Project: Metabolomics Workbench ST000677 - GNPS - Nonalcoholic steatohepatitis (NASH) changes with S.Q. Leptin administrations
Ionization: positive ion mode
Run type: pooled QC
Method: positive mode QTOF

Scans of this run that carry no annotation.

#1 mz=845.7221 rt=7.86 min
184.0727 12.8
787.6661 100.0
845.7158 26.8

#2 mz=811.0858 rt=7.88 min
184.0731 10.8
264.2701 8.4
626.5854 9.7
627.5887 60.2
630.6191 11.8
750.5724 8.1
751.5798 100.0
752.5825 3.7
792.6722 29.9

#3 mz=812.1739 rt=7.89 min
184.0739 100.0
627.5808 17.0
628.5903 35.3
751.5746 12.2
752.5839 56.7
776.5850 9.8
777.5860 11.3
787.6690 56.5
788.6212 9.7
788.6675 41.7
793.6761 25.2
809.6501 73.5
810.6555 72.5
812.1632 70.1

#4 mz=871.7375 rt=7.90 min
184.0730 12.4
813.6859 100.0
871.7319 23.0

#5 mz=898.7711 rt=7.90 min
86.0973 2.8
184.0732 6.9
198.0880 1.5
813.6843 1.9
827.7031 3.6
838.6094 1.0
838.6487 1.1
839.5822 3.6
840.6521 25.5
895.8213 0.8
898.7725 100.0

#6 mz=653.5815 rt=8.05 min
59.0628 18.9
339.2862 2.1
355.2836 2.9
356.2873 4.5
379.2766 2.5
407.3170 2.9
547.4725 5.3
548.4681 5.0
576.5007 3.4
603.5235 2.4
618.5571 4.8
635.6016 2.5
651.5274 2.9
653.5906 100.0

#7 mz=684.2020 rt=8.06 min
147.0643 1.0
207.0313 1.9
221.0840 4.8
266.9987 1.8
281.0515 3.1
295.1029 1.0
341.0174 15.8
355.0703 11.0
400.9851 2.0
429.0893 25.8
445.1166 0.9
489.0557 0.9
684.2032 100.0

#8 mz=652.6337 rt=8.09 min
59.0637 3.8
311.2991 6.0
355.2824 18.2
379.2744 6.1
379.2913 3.5
381.2906 5.1
407.3192 12.6
547.4592 8.6
547.4861 8.9
575.4992 4.4
617.5497 12.3
634.6172 5.1
643.5547 3.5
652.6296 100.0

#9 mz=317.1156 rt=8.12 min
88.1152 3.0
254.2597 1.7
256.9641 20.2
300.2701 7.3
317.1129 100.0

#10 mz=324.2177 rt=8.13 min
86.0906 4.3
149.0233 41.9
205.0880 33.6
279.0856 1.9
279.1602 47.9
307.2215 2.7
324.2152 100.0

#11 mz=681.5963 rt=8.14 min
495.2639 5.3
496.2734 11.1
552.3307 15.1
607.3862 5.0
608.3910 25.4
663.4524 3.4
664.4554 100.0
681.6039 8.4

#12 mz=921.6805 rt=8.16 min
301.1414 8.1
642.5768 3.7
643.5248 100.0
823.6601 5.7

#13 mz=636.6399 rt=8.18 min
59.0636 6.6
250.2435 5.3
264.2681 35.7
282.2696 7.6
337.2760 6.2
339.2881 13.1
600.5857 4.4
600.6165 6.8
601.5110 25.9
601.5323 10.4
618.6145 100.0
619.5084 3.9
619.5541 7.9
636.6368 83.1

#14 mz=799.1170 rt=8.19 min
184.0742 4.1
250.2522 4.0
264.2680 30.2
282.2850 4.2
600.6045 12.5
602.6356 3.6
618.6180 41.5
619.6085 5.7
636.6129 8.3
637.6349 3.2
780.6746 100.0
781.6668 10.7
799.1178 4.6

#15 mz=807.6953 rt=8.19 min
184.0726 4.4
594.5972 0.7
600.6214 0.7
602.5366 0.8
624.4894 1.7
624.5596 2.7
624.6233 6.8
748.5054 3.0
748.5632 5.4
748.6160 12.8
749.6368 1.5
802.6886 1.0
805.1417 0.8
807.6897 100.0

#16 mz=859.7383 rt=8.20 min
184.0723 12.3
801.6838 100.0
859.7355 31.9

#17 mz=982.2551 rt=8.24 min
223.0657 0.8
266.9989 1.2
281.0525 2.6
297.0816 1.4
341.0162 3.6
355.0695 10.3
371.1015 13.7
429.0854 6.2
445.1180 10.2
503.1096 1.7
519.1382 2.6
521.1290 0.8
922.6484 0.7
982.2581 100.0

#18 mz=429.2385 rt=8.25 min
59.0632 3.1
88.1135 3.8
109.1037 1.6
135.0846 1.8
137.0942 1.2
163.1109 5.4
165.0892 24.6
177.0960 2.5
191.1114 2.1
261.1750 1.5
383.3317 1.2
401.3470 1.8
411.3545 2.5
429.2405 100.0

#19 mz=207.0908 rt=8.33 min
55.0579 6.1
124.9389 36.5
150.0282 100.0
165.9482 31.6
165.9609 20.3

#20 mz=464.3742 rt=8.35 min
74.0981 100.0
88.1089 3.6
147.0732 6.9
223.0549 17.1
282.0422 9.6
341.0147 26.4
342.0085 7.0
343.0207 10.6
429.0840 11.8
429.4012 15.8
434.8202 7.9
447.1065 52.4

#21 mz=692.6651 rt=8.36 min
59.0627 6.3
301.1387 7.8
302.1466 5.0
413.2662 16.5
414.2727 22.8
616.5928 1.9
674.6238 1.4
675.5906 0.9
692.6633 100.0

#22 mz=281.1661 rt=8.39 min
121.0277 3.2
122.0319 3.6
123.0336 3.0
149.0228 59.4
150.0260 78.6
151.0281 100.0
205.0870 3.6
206.0883 7.2
207.0904 17.9
281.1656 22.6

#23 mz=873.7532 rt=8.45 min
184.0727 13.5
815.6996 100.0
873.7468 21.3

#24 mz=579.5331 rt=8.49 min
301.1409 100.0
579.5325 77.8

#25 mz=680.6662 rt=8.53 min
59.0629 15.2
263.2352 1.5
381.2997 2.4
383.3152 15.1
407.3141 21.7
409.3322 2.8
495.2694 4.4
547.4686 1.5
551.3256 5.1
575.5012 23.4
604.6045 4.1
607.3889 7.6
663.4522 29.9
680.6638 100.0

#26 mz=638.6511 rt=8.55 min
59.0650 12.3
279.1191 6.2
311.2955 14.0
339.2877 62.5
509.1874 17.9
565.2552 7.8
603.5322 100.0
603.5567 13.3
603.5896 17.2
620.6150 21.4
620.6497 18.6
621.3132 80.2
621.5732 7.0
621.6191 20.9

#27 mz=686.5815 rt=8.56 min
149.0232 21.4
167.0323 4.1
205.0858 6.1
279.1582 32.0
385.3362 6.1
391.2837 100.0
408.3122 5.2
598.4784 3.9
669.6019 3.3

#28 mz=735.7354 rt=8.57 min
88.1124 16.9
184.0696 6.2
185.0748 2.0
264.2701 2.1
282.2696 2.1
339.2870 2.4
612.6022 1.1
612.6231 1.1
630.6191 14.0
648.6214 4.2
648.6545 1.7
718.5356 3.7
733.3911 1.6
735.7299 100.0

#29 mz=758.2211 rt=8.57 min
147.0643 1.3
184.0732 2.1
207.0294 1.0
221.0840 3.1
266.9988 0.6
281.0506 13.4
295.1051 0.7
326.9669 1.1
341.0172 6.4
355.0705 4.2
415.0396 4.4
429.0897 7.5
503.1056 11.2
758.2198 100.0

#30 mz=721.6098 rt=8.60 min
59.0630 33.4
88.1166 4.9
184.0776 4.1
262.2533 4.7
451.2169 5.1
580.5408 27.6
580.5656 6.2
604.5952 9.2
630.6181 24.2
648.6216 4.3
719.2086 9.1
721.6011 100.0

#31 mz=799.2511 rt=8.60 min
59.0615 6.2
149.0282 1.0
184.0714 8.6
280.1575 1.8
391.2923 4.1
391.3110 0.5
670.6156 1.4
782.5723 0.7
799.2476 100.0

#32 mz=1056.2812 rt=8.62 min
223.0650 0.7
281.0493 2.0
297.0840 1.0
341.0165 2.9
355.0709 10.1
371.0998 13.3
415.0395 0.6
429.0866 5.1
445.1167 8.3
519.1383 2.0
519.1663 0.6
593.1680 0.6
900.6674 0.5
1056.2743 100.0

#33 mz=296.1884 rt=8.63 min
149.0231 100.0
205.0864 13.9
279.1593 14.6

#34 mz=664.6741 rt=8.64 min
59.0625 7.3
278.2813 4.7
279.2900 5.9
280.2895 2.4
495.2641 4.0
496.2650 6.9
551.3327 2.7
552.3301 6.8
608.3999 11.0
628.6022 2.7
629.5363 6.5
646.6379 34.8
647.5480 2.4
664.6655 100.0

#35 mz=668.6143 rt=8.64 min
282.2799 3.9
318.3098 3.7
339.2864 25.8
369.3009 5.0
369.3377 35.8
383.3163 3.4
409.3258 5.4
563.5028 17.8
620.6127 3.9
632.6225 9.5
633.5795 100.0
650.6441 56.7
651.3428 3.8
651.6053 11.3

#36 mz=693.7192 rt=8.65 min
88.1117 15.5
301.1378 7.9
302.1409 10.8
396.3534 8.0
413.2687 20.0
414.2702 35.4
415.2714 19.8
606.6152 7.6
630.6111 24.1
630.6458 7.6
648.6325 16.6
658.5893 25.8
676.5863 11.7
693.7159 100.0

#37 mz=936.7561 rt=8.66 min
184.0706 5.4
658.6096 72.6
851.6943 24.7
878.6993 100.0

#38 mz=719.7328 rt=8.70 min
88.1112 20.0
88.1220 3.6
184.0719 21.2
441.2955 20.0
441.3266 8.0
618.6185 80.3
632.6322 11.1
659.5930 6.5
659.6163 24.4
701.5518 3.4
701.6732 13.4
719.7223 100.0

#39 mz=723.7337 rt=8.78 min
59.0625 4.1
88.1124 13.9
369.3513 4.7
370.3553 5.0
495.2613 2.0
551.3226 2.7
607.3939 4.3
618.6184 12.3
636.6349 3.7
663.4269 6.4
663.4542 18.4
706.5000 4.1
706.5278 3.0
723.7309 100.0

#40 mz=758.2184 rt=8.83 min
184.0721 30.3
221.0850 2.1
281.0521 11.9
341.0163 4.1
355.0679 4.2
415.0307 3.7
429.0897 6.9
503.1091 9.7
758.2203 100.0

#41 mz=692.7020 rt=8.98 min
59.0624 5.3
301.1427 31.8
302.1427 20.6
413.2675 71.5
414.2693 100.0
674.6337 4.4
692.7012 58.9

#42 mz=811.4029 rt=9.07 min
184.0729 22.8
185.0767 2.7
600.5063 1.9
709.3804 29.4
751.6364 2.8
752.5179 1.8
752.5732 1.5
811.4025 100.0

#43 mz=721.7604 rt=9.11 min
59.0615 29.6
88.1112 21.8
184.0725 9.9
397.2485 5.3
397.2750 22.1
424.3701 8.7
451.2056 11.2
451.2263 13.1
580.5358 42.0
622.6478 5.3
634.6644 5.3
686.6051 6.2
686.6323 13.2
721.7560 100.0

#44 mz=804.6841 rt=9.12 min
88.1121 1.5
184.0728 6.4
413.2664 24.8
414.2687 26.9
495.4455 1.8
521.4537 1.0
573.4858 3.7
575.5005 5.8
577.5220 2.1
601.5122 1.1
621.4893 3.2
745.4864 4.5
787.6521 1.9
804.6815 100.0

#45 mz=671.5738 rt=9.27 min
161.1315 2.4
233.2227 2.1
243.2095 2.8
257.2252 2.7
303.2290 7.0
313.2822 2.8
314.2678 2.1
367.3377 4.1
369.3500 61.5
393.3021 2.8
398.3769 2.3
636.5977 15.7
653.6389 2.2
671.5782 100.0

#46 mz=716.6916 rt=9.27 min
59.0630 22.6
600.4954 0.8
714.4289 0.7
716.6908 100.0

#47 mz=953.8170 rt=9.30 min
149.0229 5.6
205.0859 8.6
279.1588 31.7
360.3540 6.5
640.6276 100.0
658.6344 3.2
675.6660 36.2

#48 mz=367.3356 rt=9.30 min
88.1128 100.0
89.1156 37.8
145.1001 5.2
159.1179 4.3
322.3141 5.5
367.3358 94.3

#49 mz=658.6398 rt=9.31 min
360.3523 14.9
640.6293 100.0
658.6453 15.3

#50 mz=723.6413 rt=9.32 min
59.0629 7.1
88.1133 4.4
339.2903 2.3
340.2944 1.6
423.3738 1.5
424.3871 2.4
450.3551 2.3
578.5201 2.0
607.4091 1.8
636.6642 2.4
663.4515 21.3
681.6210 1.9
688.6387 4.8
723.6368 100.0

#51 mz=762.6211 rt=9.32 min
463.3779 52.7
465.3936 99.9
467.4102 10.8
489.3947 13.0
491.4091 52.0
517.4235 17.7
519.4420 19.7
545.4539 33.3
547.4719 14.2
573.4860 46.6
575.5074 17.5
601.5169 56.5
680.6216 100.0
745.6348 23.6

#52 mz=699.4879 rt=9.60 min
120.9660 0.6
313.2704 1.5
314.2783 0.7
425.3994 0.9
426.3853 1.1
426.4077 2.3
454.4407 0.8
579.5110 1.5
579.5370 10.0
601.5200 20.4
639.1378 0.8
639.1765 2.9
664.6241 10.2
699.4870 100.0

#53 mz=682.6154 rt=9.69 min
297.2412 9.9
369.3499 100.0
665.4526 12.2
665.5806 14.1
682.6124 34.7

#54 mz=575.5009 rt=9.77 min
135.1185 1.1
149.0232 13.5
150.0263 5.5
205.0857 11.3
206.0897 6.8
279.1581 28.4
280.1625 32.4
296.1806 1.3
297.1936 2.2
575.5023 100.0

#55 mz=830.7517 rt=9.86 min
531.4412 23.2
533.4539 100.0
535.4686 95.0
545.4560 25.6
547.4716 18.5
557.4556 18.5
559.4702 58.8
561.4868 22.8
571.4709 60.4
573.4881 56.5
575.5022 15.8
585.4875 33.2
599.5031 31.0
813.6951 67.4

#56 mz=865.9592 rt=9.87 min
88.1128 23.9
550.4813 14.3
551.5062 29.5
576.5038 39.5
577.4855 14.0
577.5175 57.9
578.5186 100.0
579.5231 24.9
580.5247 20.6
604.5398 25.7
605.5438 36.7
606.5319 40.3
797.6561 21.9
797.6870 33.1

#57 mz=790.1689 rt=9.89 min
184.0732 81.4
185.0775 24.5
205.1599 8.6
517.4171 27.3
523.5026 54.9
549.4830 42.2
551.4786 28.2
551.5013 91.5
551.5159 95.6
577.4940 57.7
577.5483 28.8
772.7342 100.0

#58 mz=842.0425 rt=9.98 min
184.0743 45.2
266.2711 21.8
507.4328 30.0
521.4399 34.3
521.4609 22.9
523.4734 53.4
563.5206 71.2
573.4816 31.9
575.5091 100.0
576.5166 40.0
603.5441 24.6
824.7539 28.7
825.6694 38.3
825.7067 28.7

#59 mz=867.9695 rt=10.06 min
88.1136 38.9
523.4747 61.2
550.4934 16.6
552.4954 20.0
564.7911 20.1
578.5212 44.7
579.5271 100.0
580.5200 61.0
580.5428 36.0
597.4745 18.0
611.8833 18.7
799.6766 20.1
850.7609 26.2
851.7084 24.8

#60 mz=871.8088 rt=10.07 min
261.2211 13.5
571.4717 17.7
572.4753 30.6
573.4858 55.6
574.4885 72.1
575.5012 58.4
576.5044 75.7
597.4865 48.3
598.4896 71.0
599.5021 27.8
600.5046 48.7
602.5214 16.0
836.7211 21.5
854.7289 100.0

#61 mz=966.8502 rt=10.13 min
88.1129 18.6
575.5027 1.9
577.5153 1.1
653.5589 0.8
655.5618 0.8
949.7855 1.0
966.8439 100.0

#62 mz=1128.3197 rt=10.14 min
207.0305 0.6
221.0832 2.7
281.0485 3.1
295.1036 1.2
341.0180 2.1
355.0679 10.5
369.1205 0.9
415.0373 1.0
429.0843 11.8
503.1088 3.5
577.1234 1.2
1111.2820 3.1
1128.3113 100.0

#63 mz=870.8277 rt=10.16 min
287.2373 12.1
313.2742 10.8
549.4868 100.0
551.5031 28.1
571.4718 22.4
573.4880 21.3
575.5038 30.5
577.5192 17.2
597.4879 57.0
599.5031 31.2
601.5198 7.4
603.5348 13.4
625.5189 13.5
853.7288 50.7

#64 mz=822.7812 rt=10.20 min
522.4600 26.7
523.4688 48.4
524.4739 68.9
525.4783 64.6
547.4713 22.2
548.4751 74.2
549.4791 100.0
550.4869 32.6
551.4921 38.5
575.5033 12.5
576.5069 55.1
577.5085 76.2
578.5226 12.1
579.5208 15.2

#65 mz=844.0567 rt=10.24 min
184.0771 90.5
546.4592 58.5
573.5124 39.9
575.5117 100.0
587.5090 80.8
589.5188 40.5
599.5107 61.2
601.5202 20.4
601.5497 81.8
603.5487 41.0
786.5962 46.8
825.8105 47.9
826.6827 95.9
827.7077 72.0

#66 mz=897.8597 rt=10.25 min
549.4866 23.4
550.4907 37.0
551.5031 63.5
552.5065 93.1
575.5026 49.8
576.5057 86.2
577.5179 56.6
578.5214 100.0
598.4890 32.0
599.5016 22.0
600.5057 26.7
623.5018 43.2
624.5059 99.1
880.7463 90.5

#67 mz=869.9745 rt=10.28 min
264.2635 22.5
265.2744 22.5
266.2823 29.0
549.4749 21.6
574.5074 27.6
575.5121 63.6
588.5914 33.6
589.6049 61.6
597.4848 16.9
599.5090 84.7
603.5496 22.7
782.5656 100.0
782.5861 32.3
851.8564 20.2

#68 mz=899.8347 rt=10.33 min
575.5032 24.3
576.5070 38.0
577.5192 21.7
578.5215 35.1
599.5026 56.7
600.5058 81.4
601.5181 53.0
602.5207 77.9
603.5347 35.5
604.5369 58.7
625.5186 27.9
626.5225 53.0
864.7534 19.1
882.7615 100.0

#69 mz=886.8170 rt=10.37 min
563.5027 9.2
575.5022 7.3
577.5180 5.0
587.5019 57.1
589.5178 100.0
591.5321 20.5
599.5019 55.8
601.5175 48.7
603.5336 7.1
613.5162 14.7
627.5315 6.2
851.7411 6.9
868.8427 10.3
869.7560 43.8

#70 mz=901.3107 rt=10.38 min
577.5145 34.4
578.5213 85.9
579.5232 100.0
580.5233 24.5
600.5040 18.7
601.5151 51.5
602.5184 23.7
603.5258 21.7
604.5351 10.6
626.5181 27.2
627.5239 35.9
628.5320 11.0
883.7590 39.6
884.7680 20.4

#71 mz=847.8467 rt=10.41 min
547.4692 10.2
548.4749 19.3
549.4834 60.2
550.4812 30.4
551.4993 53.2
552.5057 11.9
573.4896 13.9
574.4899 21.4
575.5007 100.0
576.4993 22.1
577.5188 28.2
602.5229 13.6
603.5370 17.1
831.7398 6.8

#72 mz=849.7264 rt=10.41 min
263.2363 3.1
548.4729 3.5
549.4864 38.4
550.4892 57.9
551.5013 44.8
552.5042 65.1
575.5010 71.5
576.5045 100.0
577.5164 25.0
578.5195 44.5
603.5333 7.3
604.5375 18.3
832.7479 8.3
847.0608 3.6

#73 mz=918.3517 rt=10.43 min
612.8840 25.7
613.8895 100.0
614.8974 26.3
918.3495 85.2

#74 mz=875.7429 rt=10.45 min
263.2362 10.7
264.2401 7.6
313.2729 5.6
575.4992 77.6
576.5028 88.6
577.5139 72.6
578.5176 85.5
601.5145 81.5
602.5188 100.0
603.5343 20.3
604.5321 27.2
840.7509 10.2
858.7595 56.4
872.9940 8.5

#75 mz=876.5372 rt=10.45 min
575.5010 45.8
576.5037 91.3
577.5088 83.5
578.5187 86.0
579.5223 60.9
601.5164 41.7
602.5197 100.0
603.5228 73.3
604.5352 10.8
605.5387 9.4
841.7504 5.5
858.7606 6.6
859.7640 30.2
873.9912 4.5

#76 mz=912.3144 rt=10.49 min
264.2667 2.5
591.5292 15.8
607.8508 17.6
608.8558 21.3
609.8646 18.8
610.8723 13.4
611.8756 9.8
612.8809 5.5
613.5223 2.9
614.6245 4.1
625.5197 2.8
894.8642 24.5
895.7723 3.5
912.3129 100.0

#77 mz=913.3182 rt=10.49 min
264.2672 4.5
591.5302 11.0
592.5327 4.3
608.8563 22.7
609.8655 27.0
610.8708 22.5
611.8783 14.6
612.8826 8.7
613.5173 2.5
613.8966 2.6
614.6240 4.4
894.8625 23.1
895.8702 11.5
913.3208 100.0

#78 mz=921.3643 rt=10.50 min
577.5258 3.6
613.8937 17.5
614.8965 63.6
615.8926 100.0
616.8995 83.9
617.9083 7.4
918.3992 6.8

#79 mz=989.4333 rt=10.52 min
88.1123 8.5
89.1138 1.6
589.5459 0.9
641.5181 1.2
906.7453 0.9
906.7849 3.0
907.7384 3.3
907.7748 5.8
929.7846 0.8
931.7661 24.5
971.1762 0.9
972.8087 0.9
989.4314 100.0

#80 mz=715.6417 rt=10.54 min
369.3509 81.4
370.3544 100.0
698.5939 3.5

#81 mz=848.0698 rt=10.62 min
547.4700 64.1
548.4849 100.0
549.4861 33.0
549.5101 26.4
550.4799 28.7
550.5002 44.1
551.5065 33.1
574.4842 40.5
575.4949 64.8
575.5257 22.5
576.5043 77.4
577.5172 33.9
602.5126 30.0
830.7181 24.4

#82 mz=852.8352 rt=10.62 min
550.4905 5.0
551.5001 23.3
552.5056 54.1
553.5088 55.0
577.5182 26.0
578.5214 87.3
579.5242 100.0
581.5380 3.4
835.7621 3.1

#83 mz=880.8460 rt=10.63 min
577.5150 11.7
578.5203 38.7
579.5238 86.5
580.5281 100.0
581.5312 60.7
582.5422 4.6
603.5331 3.8
604.5361 17.0
605.5403 45.9
606.5431 67.2
607.5463 47.1
863.7923 7.3

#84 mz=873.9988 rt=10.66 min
573.4799 22.4
574.4838 27.8
575.5000 66.1
576.5059 100.0
577.5243 15.3
578.5284 16.5
591.5418 7.3
599.5003 33.0
600.5076 72.4
601.5231 12.7
602.5232 23.1
603.5350 10.3
856.7468 50.2
856.7881 7.1

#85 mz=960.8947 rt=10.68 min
88.1132 3.5
102.1282 14.6
603.5269 0.8
925.7925 2.1
943.7889 1.4
943.8234 1.2
960.8900 100.0

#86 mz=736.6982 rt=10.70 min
88.0767 8.8
88.1136 59.3
116.1407 2.0
431.2759 1.9
719.5945 2.5
736.6912 100.0

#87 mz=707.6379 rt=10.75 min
59.0618 17.1
88.1130 0.7
184.0718 2.5
410.3786 0.7
609.4956 2.2
630.5330 6.1
647.4733 1.3
648.5422 0.9
672.3939 1.8
689.6847 1.4
690.7213 6.4
690.7619 0.9
705.4208 1.9
707.6456 100.0

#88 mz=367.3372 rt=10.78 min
88.1130 100.0
89.1162 34.3
367.3352 27.3

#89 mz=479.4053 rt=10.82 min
88.1124 100.0
89.1154 22.4

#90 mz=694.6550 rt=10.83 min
369.3515 36.5
370.3541 77.3
371.3566 56.8
579.5333 100.0

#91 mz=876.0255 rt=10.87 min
575.5001 50.7
576.5051 99.9
577.5145 56.3
578.5208 78.8
601.5183 44.3
602.5210 100.0
603.5311 10.1
604.5365 12.3
858.7615 18.6
